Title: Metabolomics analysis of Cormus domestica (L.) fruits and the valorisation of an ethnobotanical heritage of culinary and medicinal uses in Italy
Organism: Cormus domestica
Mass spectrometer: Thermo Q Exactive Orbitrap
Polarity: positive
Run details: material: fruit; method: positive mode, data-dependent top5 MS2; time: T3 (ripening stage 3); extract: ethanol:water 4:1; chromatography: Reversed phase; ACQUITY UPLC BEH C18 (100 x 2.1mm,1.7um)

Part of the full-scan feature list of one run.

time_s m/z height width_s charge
655 494.5655 1.8e7 3 1
656 75.0440 1.1e7 54 -
657 647.5691 1.1e7 2 1
657 130.1589 1.0e7 62 -
658 74.0963 1.6e7 60 -
658 413.3022 8.8e6 5 1
659 87.0804 4.0e7 5 -
660 306.2766 2.0e7 2 1
660 284.2947 1.4e7 3 1
661 803.5429 4.7e7 2 1
661 429.2398 1.1e7 3 1
662 413.2663 4.2e8 3 1
662 391.2844 1.6e8 3 1
662 522.5969 5.0e7 3 1
662 450.3575 2.9e7 3 1
662 149.0231 2.5e7 3 1
662 436.3419 2.2e7 3 1
662 310.3103 1.2e7 3 1
662 332.2922 1.1e7 3 1
662 481.2533 1.0e7 3 1
662 163.0388 9.0e6 3 -
662 181.0493 7.8e6 3 -
662 464.3731 7.4e6 3 1
663 393.2976 4.4e8 3 1
663 371.3157 1.3e8 3 1
663 783.5742 4.2e7 3 1
663 763.6055 3.5e7 2 1
663 416.3731 1.5e7 3 1
663 388.3420 1.5e7 3 -
663 409.2711 8.0e6 4 1
663 461.2846 7.9e6 3 -
663 455.2676 6.6e6 3 -
664 90.9765 1.9e7 9 -
664 381.2973 1.2e7 3 1
666 471.2714 2.4e7 3 1
666 449.2892 7.8e6 3 1
668 550.6283 2.8e7 3 1
670 149.0120 8.7e7 6 -
671 116.9858 7.4e7 9 -
675 87.0804 5.3e7 7 -
675 419.3149 9.6e6 6 1
676 441.2973 3.1e7 8 1
678 116.9858 7.2e7 3 -
679 360.3235 2.2e7 3 1
679 338.3415 9.4e6 3 -
683 116.9858 7.9e7 8 -
687 203.0525 8.6e7 191 -
687 205.0681 1.7e7 186 -
689 116.9858 8.2e7 3 -
689 449.3600 6.2e7 3 1
689 427.3779 7.3e6 2 1
691 87.0804 5.3e7 14 -
694 149.0120 9.8e7 23 -
694 90.9766 2.8e7 30 -
697 116.9858 8.8e7 7 -
697 90.9766 2.8e7 6 -
703 87.0804 5.6e7 3 -
705 149.0120 1.0e8 16 -
706 116.9858 9.1e7 5 -
706 133.0344 5.4e7 49 -
707 87.0804 5.2e7 3 -
709 116.9858 8.4e7 3 -
709 90.9765 2.9e7 6 -
710 87.0804 5.6e7 12 -
711 116.9858 9.1e7 11 -
711 87.0804 5.5e7 4 -
713 90.9766 2.8e7 4 -
719 901.7247 1.8e7 16 1
722 569.3815 1.4e8 4 1
722 547.3992 6.6e7 3 1
722 606.4722 8.7e6 3 1
722 637.3681 6.7e6 3 1
723 497.3961 2.0e7 4 1
723 685.4351 7.1e6 3 1
726 90.9766 2.7e7 3 -
726 87.0804 5.5e7 8 -
729 87.0804 5.5e7 7 -
730 133.0344 6.4e7 17 -
730 90.9766 3.0e7 6 -
731 116.9858 9.7e7 11 -
736 90.9765 2.9e7 7 -
739 149.0120 1.1e8 29 -
739 116.9858 9.3e7 8 -
739 133.0344 6.6e7 8 -
739 87.0804 5.2e7 14 -
741 90.9766 3.1e7 7 -
746 130.1589 1.3e7 127 -
746 903.7404 7.8e6 16 1
747 88.1120 1.4e7 141 -
750 87.0804 5.2e7 7 -
756 90.9766 3.2e7 14 -
756 116.9858 9.8e7 22 -
757 102.1276 1.7e7 143 -
759 149.0120 1.2e8 31 -
759 90.9766 3.2e7 17 1
759 185.0419 1.0e7 193 -
760 133.0344 7.7e7 31 -
760 74.0963 2.4e7 125 1
761 553.4588 4.1e7 3 1
761 569.4325 8.8e6 5 1
761 288.9218 7.5e6 116 -
763 158.9639 1.3e7 118 1
764 226.9513 2.6e7 117 -
768 87.0804 5.6e7 19 -
777 116.9858 1.3e8 7 -
777 133.0344 8.8e7 7 -
779 199.1303 1.0e7 69 -
779 879.7405 8.6e6 19 -
779 220.9343 8.3e6 117 1
781 301.1409 1.2e7 130 -
782 133.0345 1.0e8 11 1
782 165.0606 1.8e7 89 1
782 101.0082 1.3e7 67 1
782 134.0352 1.3e7 68 1
782 142.0348 6.4e6 94 1
782 84.9596 5.2e7 6 -
782 163.9874 9.2e6 107 -
782 265.0229 6.4e6 16 -
783 116.9858 3.0e8 6 1
783 172.9786 1.7e8 5 -
785 84.9596 6.0e7 10 -
785 134.9963 3.2e7 16 1
785 121.0171 6.8e6 16 -
785 149.0120 3.3e8 15 1
785 181.0381 2.1e7 15 -
785 175.9850 2.0e7 17 -
785 158.0123 1.9e7 15 1
785 166.9847 1.9e7 16 1
785 120.9791 1.9e7 16 -
785 103.0066 1.8e7 15 -
785 125.9861 1.6e7 11 -
785 177.0068 1.2e7 15 -
785 185.9745 1.2e7 13 -
785 167.0225 1.2e7 15 -
785 302.9365 1.0e7 11 1
785 153.0048 8.1e6 15 -
785 177.9805 7.2e6 16 -
785 274.9059 6.5e6 11 -
786 270.9102 1.9e7 11 1
786 328.8998 1.0e7 11 1
786 326.9030 8.9e6 11 1
786 129.9796 7.8e6 17 -
786 200.9734 6.8e6 12 -
787 140.9523 1.0e8 13 1
787 149.9527 2.1e7 13 1
787 153.9483 7.9e6 13 -
787 130.9875 7.2e6 14 -
787 70.9803 6.3e6 15 -
788 172.9786 2.6e8 11 1
788 176.9743 1.0e8 13 1
788 144.9480 3.6e7 13 -
788 181.9788 3.0e7 13 1
789 87.0804 7.0e7 21 1
790 101.0960 3.0e7 144 1
790 153.0700 1.5e7 8 1
791 139.0544 9.2e6 15 -
792 87.0804 7.1e7 6 -
792 75.0440 1.6e7 134 -
795 73.0647 9.3e6 21 1
797 139.9528 1.5e7 8 -
798 126.9814 7.9e7 8 1
798 171.9790 3.0e7 8 -
798 132.9581 2.7e7 30 1
798 135.9817 2.5e7 10 1
798 151.0051 2.1e7 21 -
798 173.9848 1.3e7 30 1
798 173.9772 1.2e7 8 -
798 94.9551 9.2e6 8 -
798 141.9510 6.3e6 9 -
798 164.9844 5.9e7 22 1
798 144.9821 1.3e7 10 1
800 118.9789 3.1e7 26 -
800 125.0388 1.0e7 22 1
805 136.9895 9.8e6 20 -
805 196.0028 8.6e6 19 1
810 173.0287 1.7e7 29 1
811 163.9765 2.6e7 37 -
813 150.9687 7.7e6 52 1
814 104.9633 7.4e6 37 -
825 203.0526 4.8e7 5 1
825 205.0681 6.9e6 5 -
